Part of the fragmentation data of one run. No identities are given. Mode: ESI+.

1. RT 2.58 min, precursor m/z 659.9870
325.2054:15 327.2198:38 339.1850:34 340.1848:15 341.1996:100 342.2045:20 343.2146:39 344.2271:8 353.2011:14 355.1791:93 355.2131:28 356.1855:28 357.1942:43 359.2112:25

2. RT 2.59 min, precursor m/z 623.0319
289.9327:6 331.9454:10 351.9516:8 393.9642:18 413.9706:12 415.9668:11 455.9827:16 457.9789:6 475.9896:17 477.9856:31 540.0040:87 541.0064:10 558.0156:27 623.0321:100

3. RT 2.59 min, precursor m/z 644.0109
323.2065:2 325.2041:20 326.2094:7 327.2208:100 328.2238:32 329.2232:4 338.1695:3 339.1841:61 340.1899:11 341.1998:49 342.2012:14 343.2163:16 602.0226:7 644.0101:26

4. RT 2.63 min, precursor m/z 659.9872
327.2211:44 339.1819:45 340.1867:25 341.1992:100 342.1997:32 343.2138:83 344.2202:16 345.2313:17 353.2014:14 355.1813:93 355.2170:27 356.1816:26 357.1971:38 359.2095:24

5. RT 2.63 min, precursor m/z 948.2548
86.0696:3 136.0560:2 143.0965:6 302.1060:2 325.2039:13 327.2200:100 328.2249:23 329.2284:4 339.1797:3 345.2274:3 644.0120:34 645.0153:3

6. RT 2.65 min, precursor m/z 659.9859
327.2232:35 328.2202:9 339.1860:50 340.1878:14 341.2012:100 342.2043:29 343.2155:82 344.2163:13 345.2309:18 353.2033:11 355.1821:93 356.1848:20 357.1967:35 359.2092:19

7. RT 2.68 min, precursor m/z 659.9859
327.2195:18 328.2240:7 339.1850:48 340.1899:19 341.1993:78 342.2028:13 343.2149:100 344.2188:22 345.2312:14 353.2004:9 355.1810:37 355.2140:13 357.1973:19 359.2106:14

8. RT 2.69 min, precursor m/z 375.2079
95.0578:8 149.0750:6 169.0814:10 171.1000:8 239.1610:5 291.9327:6 307.9838:8 315.1816:6 329.1621:100 330.1693:22 343.1790:19 373.1898:24 373.2285:11 375.2077:50

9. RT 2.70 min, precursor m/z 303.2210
93.0430:50 95.0585:46 105.0434:64 107.0594:78 119.0612:59 121.0769:79 133.0798:77 135.0943:51 137.0742:40 145.0802:100 159.0966:58 161.1135:50 163.0925:50 171.1002:40

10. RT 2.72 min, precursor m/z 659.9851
325.2063:13 327.2214:38 339.1840:86 340.1879:19 341.1998:100 342.2014:16 343.2166:66 344.2173:12 353.2017:14 355.1785:57 355.2180:18 356.1862:17 357.1960:28 359.2104:26

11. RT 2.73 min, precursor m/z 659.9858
327.2183:35 339.1835:64 340.1860:13 341.2001:100 342.2003:24 343.2173:64 344.2162:14 345.2321:15 355.1810:65 355.2151:21 356.1852:14 357.1948:31 358.1969:17 359.2112:20

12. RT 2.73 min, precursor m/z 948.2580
86.0683:4 143.0955:6 325.2057:12 326.2106:3 327.2203:100 328.2226:18 329.2315:5 343.2225:2 345.2305:3 644.0109:33 645.0171:3 646.0099:2

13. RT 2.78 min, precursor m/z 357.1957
95.0591:3 107.0590:4 119.0623:7 143.0632:6 145.0774:6 147.0560:5 157.0793:5 159.0994:5 197.1147:4 199.1314:4 211.1326:4 355.1779:16 355.2181:9 357.1954:100

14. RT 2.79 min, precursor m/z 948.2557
86.0694:2 136.0503:4 143.0959:8 325.2004:11 326.2083:3 327.2209:100 328.2234:22 329.2319:7 339.1841:3 341.2010:2 345.2253:3 346.2357:3 644.0111:42 645.0137:4

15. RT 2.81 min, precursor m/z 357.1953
93.0419:3 107.0244:2 107.0585:3 147.0581:2 169.0797:3 171.0973:4 185.1111:3 187.0929:3 197.1147:3 211.1332:3 233.1006:3 283.1887:3 355.1824:20 357.1961:100

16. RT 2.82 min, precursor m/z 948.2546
143.0959:6 325.2040:12 326.2109:2 327.2202:100 328.2239:24 329.2273:5 644.0114:33 645.0098:5

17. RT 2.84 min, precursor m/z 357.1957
81.0416:9 107.0572:11 133.0767:8 145.0798:12 157.0816:11 159.0951:8 169.0836:8 173.1163:11 183.0963:9 211.1301:8 223.1345:8 355.1780:52 355.2165:27 357.1956:100

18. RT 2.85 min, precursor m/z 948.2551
143.0956:6 171.0920:2 325.2050:18 326.2066:7 327.2195:100 328.2237:30 329.2279:5 341.1952:4 345.2362:3 355.1839:3 622.0263:2 644.0101:42 645.0145:8

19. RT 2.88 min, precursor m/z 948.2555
86.0669:4 136.0522:3 143.0974:6 144.1007:3 325.2087:19 326.2044:4 327.2209:100 328.2256:27 329.2333:4 343.2163:6 345.2321:4 346.2323:3 644.0125:40 644.9961:3

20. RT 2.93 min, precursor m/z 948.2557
325.2046:15 326.2081:6 327.2188:100 328.2210:20 329.2393:4 339.1864:3 341.1985:4 343.2185:2 344.2125:2 345.2332:4 355.1800:2 644.0107:31 645.0058:5 832.7491:2

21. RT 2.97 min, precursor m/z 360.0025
105.0433:51 107.0614:82 133.0790:37 143.0651:46 145.0786:50 147.0967:100 157.0811:40 159.0948:47 169.0829:64 185.1158:44 197.1161:72 301.2036:40 357.1989:42 358.1982:62

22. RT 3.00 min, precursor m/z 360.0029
93.0424:23 95.0614:25 107.0576:21 119.0600:23 133.0782:29 143.0635:33 145.0795:32 147.0943:37 157.0808:34 159.0964:33 182.0914:17 185.1114:17 357.1939:100 358.1992:44

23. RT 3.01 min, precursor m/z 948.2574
325.2041:18 326.2072:4 327.2198:100 328.2256:27 329.2276:10 341.1975:4 343.2196:2 345.2256:3 355.1761:3 373.2297:2 644.0099:35 645.0204:8

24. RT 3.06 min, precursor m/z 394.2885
81.0411:8 91.0269:8 95.0599:7 99.0167:6 107.0600:13 111.0565:8 126.0670:14 139.0558:11 157.0650:7 159.0956:7 161.0764:6 175.1256:9 355.1850:9 394.2882:100

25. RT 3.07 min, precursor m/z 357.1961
105.0457:22 119.0599:11 143.0646:11 145.0808:13 157.0804:18 159.0969:11 175.0928:13 187.1308:17 197.1151:16 211.1349:13 226.1541:13 355.1805:36 355.2162:10 357.1961:100

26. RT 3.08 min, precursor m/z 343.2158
95.0205:7 95.0586:7 119.0611:12 121.0793:6 133.0792:9 144.0706:5 144.9704:5 159.0963:9 171.0977:6 199.1298:6 267.1991:5 325.2029:35 341.1976:37 343.2160:100

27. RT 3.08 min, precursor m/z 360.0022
107.0583:53 119.0608:55 143.0626:41 145.0797:100 159.0951:52 171.0997:57 183.0987:55 187.1302:87 211.1310:66 225.1474:53 226.1574:58 301.2054:95 357.1962:78 358.1983:48

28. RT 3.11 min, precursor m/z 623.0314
289.9314:6 331.9443:9 351.9520:7 393.9643:20 413.9726:12 415.9675:10 455.9827:16 457.9790:5 475.9903:18 477.9862:32 540.0037:77 541.0057:8 558.0151:25 623.0320:100

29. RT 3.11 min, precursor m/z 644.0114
325.2061:32 327.2192:100 328.2210:16 329.2336:8 337.1727:7 339.1860:50 340.1859:12 341.1988:64 342.2023:11 343.2169:33 344.2264:8 602.0170:13 622.0280:6 644.0130:37

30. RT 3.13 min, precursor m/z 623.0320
289.9321:4 331.9449:9 351.9524:7 393.9647:18 413.9718:11 415.9663:10 455.9833:16 457.9788:5 475.9902:18 477.9851:30 540.0044:80 541.0063:10 558.0149:26 623.0316:100

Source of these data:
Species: Sarcophyton glaucum
Mass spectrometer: maXis
Preparation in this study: Dried coral extracted with dichloromethane-methanol (1:1); internal standard added; reverse-phase C18 LC, ESI positive, maXis QTOF.
Method: C18 reverse phase, ESI positive, maXis
Extract: dichloromethane-methanol (1:1)
Latitude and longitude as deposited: 7.18 N, 134.36 E
Material: soft coral tissue, dried
Genotype: clade D
Title: Sarcophyton coral samples from Palau
